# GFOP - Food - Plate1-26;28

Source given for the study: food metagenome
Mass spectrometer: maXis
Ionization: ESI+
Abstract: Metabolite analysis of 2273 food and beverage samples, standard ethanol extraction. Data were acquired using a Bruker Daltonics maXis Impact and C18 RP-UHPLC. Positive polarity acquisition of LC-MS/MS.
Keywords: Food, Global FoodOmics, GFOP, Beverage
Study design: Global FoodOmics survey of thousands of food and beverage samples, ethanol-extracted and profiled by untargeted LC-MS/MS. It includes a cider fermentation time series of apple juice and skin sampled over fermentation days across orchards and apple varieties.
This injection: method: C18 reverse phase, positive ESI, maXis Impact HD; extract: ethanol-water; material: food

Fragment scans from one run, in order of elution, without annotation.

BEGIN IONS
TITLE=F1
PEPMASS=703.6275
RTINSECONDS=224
644.0261 89
640.3567 107
426.2386 71
345.1454 85
332.1652 220
274.0954 59
219.0805 214
218.1218 150
217.1191 999
216.0977 102
199.1115 131
198.0863 66
191.0862 113
187.1448 55
181.0963 67
171.1141 61
END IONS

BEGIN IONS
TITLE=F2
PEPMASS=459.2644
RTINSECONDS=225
459.2674 45
362.2079 36
361.1985 199
360.1955 888
279.1378 37
272.1762 46
265.1451 36
264.1455 263
263.1410 999
249.0985 40
230.1521 35
221.1068 80
197.1296 234
195.1134 74
169.1361 400
129.1030 151
126.0547 129
98.0612 80
72.0817 42
70.0664 131
END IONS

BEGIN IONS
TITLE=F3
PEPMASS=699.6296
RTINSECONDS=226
674.3701 34
640.8609 71
640.3623 55
598.3413 30
592.6647 36
592.3329 29
584.3242 37
583.8226 42
527.2757 30
510.2843 31
451.3051 34
426.2357 49
345.1440 35
329.1815 34
317.1501 36
316.1739 81
311.1692 38
274.1049 39
228.1352 30
219.0846 35
218.1215 75
217.1202 999
216.0997 74
203.0867 162
199.1067 86
198.0899 59
191.0855 32
187.1451 39
187.0729 60
181.0976 41
175.0910 111
171.1118 38
104.0535 33
102.0556 49
86.0980 99
70.0664 38
END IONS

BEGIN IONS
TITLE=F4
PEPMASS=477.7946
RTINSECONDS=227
415.2544 217
414.2488 639
412.2715 306
412.2357 175
397.2312 190
387.2564 159
386.2544 570
356.2043 180
355.7050 215
347.1868 139
341.7062 125
328.2173 242
327.2183 632
313.1961 234
300.6898 131
300.1848 208
299.2275 175
278.1758 190
256.1549 675
245.1875 305
242.1554 796
239.1460 142
227.1192 193
199.1217 179
186.1244 247
185.0961 141
171.1122 316
143.1193 621
132.1036 299
129.0683 140
115.0888 231
112.0872 304
101.0721 370
86.0977 999
84.0458 472
70.0661 162
END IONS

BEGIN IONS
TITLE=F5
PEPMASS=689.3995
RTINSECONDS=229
685.3715 59
622.0343 92
603.3124 56
524.3215 122
514.2842 72
504.2406 105
503.2477 64
470.7859 72
455.2721 52
441.2456 78
425.2593 80
354.2211 111
261.1252 59
245.1341 154
244.1322 999
227.1058 135
226.1196 92
217.1169 71
216.1000 79
201.1216 132
197.1366 55
174.1331 61
173.1308 137
170.1359 52
169.1347 109
147.0778 242
129.1029 102
86.0979 61
70.0665 72
END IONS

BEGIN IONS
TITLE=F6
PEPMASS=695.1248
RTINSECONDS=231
682.8688 41
674.0294 47
640.8627 56
640.3688 87
626.3600 52
585.3120 45
526.2919 50
525.3222 40
468.2556 76
426.2436 61
383.2046 41
345.1469 42
330.1868 44
329.1944 42
323.2122 51
316.1733 49
311.1713 45
274.1055 66
218.1202 57
217.1194 999
216.1006 126
209.0908 45
203.0844 276
199.1077 164
198.0856 121
187.1504 103
187.0739 63
181.0970 46
175.0903 168
171.1126 102
136.0760 38
120.0623 41
117.0645 51
102.0565 42
86.0975 146
70.0669 97
END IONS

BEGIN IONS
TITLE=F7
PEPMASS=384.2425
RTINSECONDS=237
341.2594 150
338.1815 61
325.2263 65
324.2345 86
323.2470 68
321.1564 60
313.2683 82
297.2269 66
295.1714 69
275.1557 154
274.1923 60
261.1258 38
240.1566 52
239.1537 188
235.1471 105
233.1280 83
228.1745 90
211.1499 54
210.1638 86
200.1752 125
197.1682 129
197.1325 50
184.1539 61
183.1500 183
181.1347 149
157.1095 51
138.1247 48
137.0809 103
136.0768 999
130.1054 86
129.1027 260
119.0496 109
112.0880 58
91.0542 46
84.0821 175
70.0669 106
END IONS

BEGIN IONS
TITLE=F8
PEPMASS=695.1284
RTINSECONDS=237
674.3736 41
674.0438 33
640.8661 52
640.3572 118
632.3591 34
631.8500 38
626.3683 62
592.3370 33
583.8218 88
519.2824 39
509.2809 39
468.7717 40
426.2405 73
345.1430 54
329.1909 56
316.1716 121
311.1743 73
284.1620 47
274.1111 41
226.1577 33
218.1248 122
217.1198 999
216.0994 86
203.0870 388
199.1110 117
198.0904 97
187.1450 53
187.0732 73
181.0966 70
175.0898 143
171.0751 36
145.0605 53
130.0514 48
104.0551 67
86.0975 119
70.0676 89
END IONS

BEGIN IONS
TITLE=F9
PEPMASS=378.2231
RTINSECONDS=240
356.1718 68
355.1672 406
340.1549 78
338.1288 51
327.1686 96
315.1387 65
310.1435 80
294.1519 80
258.1158 142
241.0831 89
240.0963 68
230.1166 117
227.1249 141
226.1213 999
223.0701 57
213.0878 55
212.0996 113
201.1286 109
199.1289 53
198.1248 355
196.1063 62
171.1139 107
149.0131 51
143.1196 738
138.1320 62
132.1036 253
129.0661 84
115.0886 381
110.0717 57
102.0577 124
101.0724 70
86.0967 403
84.0461 126
72.0825 80
70.0671 172
END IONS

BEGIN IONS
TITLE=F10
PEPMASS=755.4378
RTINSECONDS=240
755.4342 156
625.3426 104
624.3411 311
597.3475 30
596.3481 81
587.3367 57
586.3330 333
585.3302 999
569.3129 31
568.3049 86
567.3199 37
526.2731 71
525.2702 233
511.2525 31
497.2780 50
488.2776 34
470.2657 31
455.2358 111
454.2362 458
437.2085 37
426.2401 115
412.1888 31
396.2266 56
357.1792 72
356.1680 119
355.1659 782
338.1403 34
327.1674 47
268.1653 32
258.1100 41
243.1491 29
227.1239 78
226.1206 599
198.1260 141
143.1196 39
115.0875 66
END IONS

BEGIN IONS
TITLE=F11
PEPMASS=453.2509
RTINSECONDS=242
436.2811 374
435.2758 999
401.2910 260
339.1722 198
323.1942 180
322.1909 909
306.1693 232
305.1656 654
288.2055 422
263.1452 205
254.0800 214
253.1693 520
244.0966 474
228.1365 263
227.0691 247
226.0843 374
216.1007 666
209.0578 246
200.1407 526
199.1832 198
199.0727 512
185.0580 187
183.1156 200
181.0630 480
175.1203 512
171.0773 333
166.0881 262
157.0625 613
139.0510 255
120.0820 407
112.0874 239
102.0565 566
88.0423 276
87.0575 303
86.0977 465
84.0465 196
END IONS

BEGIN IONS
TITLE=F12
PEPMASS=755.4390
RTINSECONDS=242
755.4401 181
625.3481 101
624.3422 190
596.3491 84
587.3373 95
586.3370 387
585.3309 999
569.3091 51
568.3079 137
567.3108 59
526.2787 60
525.2719 221
498.2789 47
497.2738 67
472.7229 48
472.2219 160
455.2403 133
454.2365 516
437.2106 52
426.2393 100
390.1857 51
360.2229 47
357.1788 109
356.1720 204
355.1651 861
342.1696 46
338.1409 61
271.0632 66
258.1094 49
244.1318 46
227.1226 95
226.1206 541
198.1250 150
143.1169 45
115.0888 51
70.0658 50
END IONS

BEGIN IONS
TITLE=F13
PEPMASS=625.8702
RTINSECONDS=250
624.0427 165
623.0402 999
622.0370 384
559.0339 43
558.0220 29
541.0156 80
540.0125 86
478.9951 36
477.9956 41
476.0007 34
456.9909 22
455.9930 22
393.9787 30
END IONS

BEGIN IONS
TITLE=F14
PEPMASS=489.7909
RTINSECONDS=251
454.2508 89
453.2536 311
437.2215 76
436.2224 49
426.2573 76
425.2579 170
409.2257 53
408.2276 83
357.1956 44
341.1681 139
340.1665 824
327.2138 152
326.2110 511
326.1779 40
323.1373 43
313.1833 38
312.1748 82
243.1109 122
230.1622 165
229.1575 999
227.1259 122
226.1202 642
213.1294 36
212.1492 35
201.1254 35
198.1255 141
198.0903 56
195.1141 47
174.1315 76
173.1300 583
167.1210 57
129.1047 36
126.0550 47
115.0883 97
86.0987 140
70.0673 171
END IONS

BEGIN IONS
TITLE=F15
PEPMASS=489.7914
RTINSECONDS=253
454.2541 104
453.2524 326
437.2185 112
436.2215 33
426.2585 48
425.2571 150
408.2323 58
356.1983 45
342.1686 33
341.1682 166
340.1654 964
339.1707 39
327.2171 105
326.2123 632
323.1390 76
312.1711 80
295.1425 48
243.1139 123
230.1594 147
229.1573 999
227.1262 78
226.1211 766
226.0874 66
213.1311 40
201.1252 74
200.1459 39
198.1269 177
198.0907 54
183.1527 71
174.1328 57
173.1304 659
126.0563 46
115.0884 122
87.0569 35
86.0976 103
70.0668 147
END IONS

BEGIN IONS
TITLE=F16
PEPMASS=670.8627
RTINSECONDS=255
636.3467 46
635.3461 239
634.3400 709
617.3130 60
537.2842 96
521.7691 112
521.2687 115
503.2909 57
502.2824 150
480.2628 115
474.2880 65
463.2618 56
440.2329 67
439.7343 129
405.2301 47
365.2242 115
337.2273 138
317.6733 70
301.1986 115
300.1954 661
270.1231 348
261.1256 57
252.1353 66
245.1318 152
235.1471 87
233.1311 45
217.1364 235
202.1284 108
201.1255 999
183.1521 64
174.1340 65
173.1305 649
155.0838 100
136.0769 254
120.0833 52
110.0737 100
END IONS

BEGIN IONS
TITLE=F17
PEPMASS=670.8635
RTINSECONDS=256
655.1346 79
635.3391 219
634.3400 715
629.1586 184
623.0390 219
622.0381 241
587.1438 218
537.2872 108
521.7724 121
521.2716 93
502.2878 176
480.2657 115
474.2867 103
439.7360 86
403.0923 108
365.2245 125
363.0511 78
359.1041 110
345.0346 125
337.2244 107
317.6724 125
317.0870 110
300.1961 681
294.0496 160
293.0458 999
272.0712 118
271.0625 882
270.1229 457
261.1267 140
245.1314 147
217.1346 146
202.1275 172
201.1258 919
173.1299 675
136.0779 247
110.0739 109
END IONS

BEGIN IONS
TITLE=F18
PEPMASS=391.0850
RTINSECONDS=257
363.0405 91
345.0339 71
272.0671 205
271.0618 999
245.1894 62
237.0105 62
233.1639 70
219.0185 46
189.0099 46
177.0073 43
120.0831 152
86.0990 83
END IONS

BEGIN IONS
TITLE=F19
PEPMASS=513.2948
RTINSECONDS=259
486.2791 82
473.3037 71
472.3022 215
456.2694 149
455.2724 485
427.2750 183
425.2248 42
375.2460 81
358.2187 66
343.1882 178
342.1832 510
314.1822 61
246.1225 204
245.1192 999
242.1518 55
218.1396 67
217.1365 281
214.1447 74
209.0953 69
200.1524 45
199.1468 166
195.1132 231
181.1003 62
171.1516 406
167.1219 113
148.0578 67
126.0534 59
121.0861 52
120.0823 187
101.0707 61
98.0621 46
84.0472 52
72.0826 86
70.0669 105
END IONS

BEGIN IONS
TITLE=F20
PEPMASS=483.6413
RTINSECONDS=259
476.2982 52
450.8122 55
450.3151 104
448.2960 44
408.2702 57
407.7664 106
394.2756 66
393.7706 182
385.2549 50
363.2128 49
345.2421 81
339.2070 137
337.7285 44
337.2305 86
313.2329 52
292.1334 52
249.1625 50
247.1467 80
247.1151 45
214.1947 53
211.1471 122
200.1421 85
198.1702 44
197.1672 141
183.1510 252
137.0802 161
136.0773 999
132.1045 266
129.1045 377
119.0498 75
101.0718 93
86.0982 231
84.0828 189
84.0460 94
72.0838 59
70.0668 68
END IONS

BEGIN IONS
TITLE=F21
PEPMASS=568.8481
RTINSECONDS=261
503.3099 63
503.2813 51
502.3071 189
502.2789 157
406.2602 105
405.2548 506
388.2402 56
387.2445 131
377.2591 97
372.7334 85
372.2314 124
340.2113 114
339.2081 550
294.2028 67
292.1688 62
292.1338 83
264.1385 105
263.1432 56
247.1483 82
247.1121 76
242.1543 54
235.1470 179
231.1740 130
211.1477 244
197.1671 119
183.1515 259
181.1364 75
137.0798 94
136.0775 999
132.1034 139
129.1042 183
101.0729 164
86.0982 112
84.0824 119
84.0449 59
72.0821 61
END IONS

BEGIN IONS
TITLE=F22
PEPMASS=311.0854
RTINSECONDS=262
311.0856 247
245.1066 147
230.0830 50
218.0263 87
173.0607 80
157.0805 57
157.0167 27
156.0788 999
156.0132 439
155.0710 76
154.0630 96
141.0547 38
127.0521 40
110.0612 31
108.0459 341
92.0511 169
END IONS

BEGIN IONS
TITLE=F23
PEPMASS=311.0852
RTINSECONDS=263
311.0851 181
245.1064 107
230.0821 49
218.0260 72
173.0605 78
157.0811 64
157.0159 23
156.0789 999
156.0133 352
155.0704 82
154.0631 117
141.0548 39
127.0522 36
125.0595 25
110.0611 32
109.0492 23
108.0459 328
92.0510 175
END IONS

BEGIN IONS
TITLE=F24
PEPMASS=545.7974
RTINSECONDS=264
500.2354 79
407.2173 34
405.1760 35
404.1846 101
403.1804 419
386.1558 90
375.1864 147
371.6954 48
371.1912 138
358.1560 62
339.2070 45
315.1783 80
307.1636 49
302.0743 42
301.0746 211
293.1659 179
279.1747 202
272.1372 229
255.1126 89
227.1208 40
219.1114 39
202.0954 55
191.1215 154
188.0956 54
183.1509 67
183.1293 64
172.1143 40
155.0833 41
132.1033 54
121.0846 109
120.0824 999
103.0557 54
101.0721 140
86.0977 43
84.0450 63
70.0673 41
END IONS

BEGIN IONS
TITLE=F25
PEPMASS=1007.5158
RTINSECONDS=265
1007.5156 999
1000.0070 23
999.5033 28
999.0125 36
951.9731 36
951.4809 56
950.9776 49
906.4808 23
905.9728 56
905.4758 45
846.4268 25
845.9275 39
845.4313 44
800.3922 29
791.8825 24
592.3606 25
547.2935 33
546.2822 66
535.3341 91
507.3372 22
462.2405 24
423.2461 22
422.2445 63
417.2417 27
416.2433 160
415.2401 460
326.1950 37
325.1907 157
318.1858 70
309.1715 22
212.1500 35
212.1052 96
211.1477 278
205.1013 31
188.0714 33
183.1514 164
END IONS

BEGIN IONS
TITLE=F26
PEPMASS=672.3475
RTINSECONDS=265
535.3290 55
422.2491 61
416.2388 66
415.2390 83
325.1903 141
318.1891 56
263.1413 187
226.1599 72
212.1493 60
212.1048 254
211.1501 189
205.1005 315
189.0799 73
188.0739 999
184.1110 63
183.1503 497
167.0827 68
159.0949 215
157.1351 102
146.0632 170
129.1061 142
84.0821 116
70.0672 80
END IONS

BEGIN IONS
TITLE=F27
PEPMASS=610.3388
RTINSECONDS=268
537.3172 63
488.2456 81
420.1826 69
419.1748 379
415.7090 76
415.2102 173
414.7137 432
382.7141 66
379.6898 151
379.1951 363
379.1513 72
329.2065 57
323.6798 87
315.6667 217
315.1581 298
302.1628 170
301.1653 856
272.1375 111
269.1659 101
261.1628 103
246.1911 77
245.1900 450
244.1450 94
233.1640 151
219.1182 178
210.0904 102
191.1214 119
183.1528 118
132.1044 77
121.0845 112
120.0827 999
101.0721 101
86.0978 331
END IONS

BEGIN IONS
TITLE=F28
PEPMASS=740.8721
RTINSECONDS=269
715.3935 54
714.3987 91
633.3472 103
630.8975 52
630.3671 72
615.8635 97
615.3676 64
611.8370 52
611.3311 98
610.8278 73
586.3423 51
515.2869 75
500.7798 70
489.2384 63
441.3161 49
410.2206 96
396.2155 63
395.7155 70
395.2122 113
392.1893 57
389.2236 139
326.1772 92
264.1444 243
263.1424 999
261.0954 97
245.1338 167
243.0819 55
233.0968 177
226.1583 185
217.1366 324
197.1314 77
185.0954 161
167.0831 93
166.0891 136
70.0672 163
END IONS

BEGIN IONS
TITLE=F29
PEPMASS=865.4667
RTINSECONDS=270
839.4637 56
838.4714 100
772.4217 52
729.4114 48
728.3977 106
710.3837 46
629.3402 57
611.3267 50
609.3428 54
600.3494 43
595.3338 164
594.3338 258
529.3074 45
498.2372 54
497.2897 44
365.2266 160
337.2301 227
231.1225 75
230.1174 999
213.0878 43
200.1034 66
183.1574 46
END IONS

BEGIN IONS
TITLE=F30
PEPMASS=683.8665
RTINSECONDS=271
658.3619 72
622.0392 161
579.3235 72
561.2994 116
560.7936 137
542.3058 65
526.2814 68
525.7800 124
525.2678 114
481.2624 65
480.2532 197
473.2455 162
471.2288 70
403.7108 75
403.2115 109
338.1411 100
333.1842 206
326.1748 249
318.1891 147
316.1704 87
301.0719 78
276.1644 86
248.1521 81
247.1462 668
245.1313 249
227.1056 225
220.1562 161
219.1511 999
217.1357 355
199.1104 79
186.1269 169
169.1378 101
169.0999 216
141.1009 87
129.1040 172
120.0816 506
END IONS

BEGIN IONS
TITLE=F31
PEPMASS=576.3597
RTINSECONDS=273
564.3345 87
517.8185 53
467.2807 107
461.7793 133
461.2781 222
447.7824 157
447.2789 244
441.3139 49
411.2613 54
410.2587 204
405.7342 144
405.2351 521
404.7337 999
391.7382 51
391.2375 279
390.7355 514
356.7079 70
356.2063 164
342.7111 156
342.2085 346
331.6980 54
331.1965 130
327.6964 52
317.1996 92
313.6980 90
283.1723 57
254.1575 72
240.1628 51
232.1772 49
231.1731 421
211.1475 193
183.1516 326
155.0841 215
127.0884 87
86.0982 363
70.0671 135
END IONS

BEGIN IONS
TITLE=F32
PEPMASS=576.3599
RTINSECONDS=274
564.3412 77
467.2752 143
462.2845 62
461.7768 127
461.2788 195
447.7859 93
447.2776 245
410.2569 222
405.7369 122
405.2333 495
404.7311 999
391.2363 292
390.7363 520
376.2266 56
356.7076 68
356.2104 173
342.7112 202
342.2086 411
336.2087 58
331.6981 86
331.1972 141
327.6968 59
317.1966 74
313.6949 126
283.1720 87
254.1554 59
240.1610 74
232.1756 72
231.1727 375
211.1465 253
183.1530 355
155.0836 244
127.0894 147
115.0888 61
86.0976 324
70.0670 180
END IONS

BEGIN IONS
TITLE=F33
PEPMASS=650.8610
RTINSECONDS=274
610.3538 37
609.3514 104
595.3358 41
594.3328 106
581.3514 56
560.3153 32
484.3030 30
463.2621 35
408.1968 27
399.2113 63
366.2275 48
365.2234 210
338.2332 55
337.2284 314
301.1973 48
300.1969 271
298.1846 24
261.1258 38
255.1736 26
252.1381 84
245.1321 83
240.1740 39
235.1471 46
231.1196 117
230.1168 999
217.1345 76
213.0898 97
202.1285 41
201.1261 354
183.1521 93
174.1337 25
173.1310 193
155.0838 121
136.0773 66
133.0625 49
70.0674 58
END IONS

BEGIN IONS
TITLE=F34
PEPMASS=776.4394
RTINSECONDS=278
726.4407 105
725.4304 234
708.4165 45
707.4224 116
626.3627 141
624.3863 45
608.3502 65
584.3412 102
583.3350 399
555.3366 64
527.2883 67
496.3145 52
486.2820 48
472.2991 66
455.2744 123
430.2333 63
427.2753 52
397.2507 74
396.2766 43
395.2711 117
373.1761 42
356.1556 56
355.1670 71
342.1865 93
331.1650 144
298.1803 67
297.2033 40
296.2010 202
246.1201 122
245.1172 999
230.1174 230
209.0954 44
199.1112 46
197.1314 131
169.1357 41
119.0837 47
END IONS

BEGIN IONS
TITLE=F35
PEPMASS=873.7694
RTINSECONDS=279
719.3601 182
718.3524 531
700.3440 109
691.3595 94
690.3618 161
647.3199 97
606.2755 107
605.2693 318
587.2537 62
570.3025 77
547.7968 82
546.2813 98
534.2278 191
514.2612 65
513.7549 143
465.7285 67
462.2479 56
419.1980 75
417.2474 82
416.2407 353
415.2401 999
408.2095 112
332.1612 60
318.1879 176
256.1357 73
212.1068 210
211.1474 366
206.1029 88
205.1011 573
189.0756 112
188.0734 873
184.1545 77
183.1526 594
169.1002 69
159.0932 176
70.0673 159
END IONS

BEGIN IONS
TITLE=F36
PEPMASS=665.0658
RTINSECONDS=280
623.0349 86
622.0399 999
621.9495 54
619.3242 43
606.2696 71
605.2689 64
583.3374 44
577.2627 35
576.9435 38
576.5976 58
540.0104 43
534.2297 115
516.2142 51
437.1788 36
403.2058 51
397.2528 65
332.1706 67
256.1268 48
245.1181 98
212.1062 108
211.1433 43
207.1170 47
205.0985 67
189.0750 51
188.0752 148
185.0928 53
183.1504 124
169.0986 45
167.0821 77
159.0921 106
157.0996 69
146.0641 47
141.1059 53
141.0813 35
86.0976 45
70.0678 93
END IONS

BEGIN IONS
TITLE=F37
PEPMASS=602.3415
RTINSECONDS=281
585.3300 259
583.3345 61
568.3068 58
480.2480 69
407.2175 222
406.7151 503
404.1810 84
403.1825 469
372.1929 81
371.6962 289
371.1949 546
339.2083 76
331.1674 75
315.6761 70
307.6683 58
307.1648 153
293.1675 367
272.1404 123
261.1654 112
255.1132 72
251.1219 83
245.1900 382
233.1693 143
200.1057 97
191.1205 103
188.0994 59
183.1514 90
169.1373 60
166.0561 120
132.1034 140
121.0852 77
120.0827 999
101.0733 171
86.0985 235
84.0459 74
70.0669 96
END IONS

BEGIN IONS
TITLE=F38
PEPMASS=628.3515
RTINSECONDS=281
585.3277 68
585.2797 74
584.3355 323
583.3341 999
566.3042 66
555.3426 144
486.2826 118
475.2314 256
472.2990 150
457.2749 59
456.2801 148
455.2727 507
427.2842 145
405.7246 85
405.2203 74
358.2162 106
355.1668 63
343.1898 75
342.1864 352
326.1740 164
292.1683 199
249.1296 259
245.1322 235
228.1093 102
227.1059 509
217.1364 72
199.1453 152
199.1112 400
195.1158 78
172.1563 63
171.1525 491
150.0611 557
133.0346 183
120.0831 157
104.0549 93
70.0674 84
END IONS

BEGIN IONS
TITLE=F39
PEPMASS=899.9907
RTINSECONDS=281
809.4252 75
727.4301 87
726.4330 344
725.4313 891
708.4273 100
707.4160 186
697.4357 99
627.3662 77
626.3607 408
624.3798 87
619.2930 102
609.3417 71
608.3490 182
584.3380 168
583.3327 582
527.2964 97
496.3183 123
492.2292 203
491.2257 999
473.2217 81
455.2735 196
427.2831 86
397.2507 134
395.2735 306
385.2181 80
342.1857 84
332.1706 82
331.1679 388
326.1754 194
298.1805 134
296.2024 271
265.1265 370
230.1157 347
227.1085 259
197.1324 158
166.0544 212
END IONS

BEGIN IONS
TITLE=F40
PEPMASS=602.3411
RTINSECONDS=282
586.3286 77
585.3283 214
500.2410 46
407.7152 53
407.2163 114
406.7145 296
405.1800 47
404.1856 92
403.1841 468
386.1585 54
375.1875 70
372.1962 75
371.6970 165
371.1958 389
339.2088 67
315.1841 47
307.6700 54
307.1635 129
293.1669 255
272.1382 154
255.1129 56
251.1243 48
246.1920 54
245.1900 252
233.1694 152
219.1154 74
202.0932 73
191.1206 86
188.0972 71
183.1512 84
132.1032 61
121.0856 82
120.0825 999
101.0724 190
86.0981 233
84.0463 62
END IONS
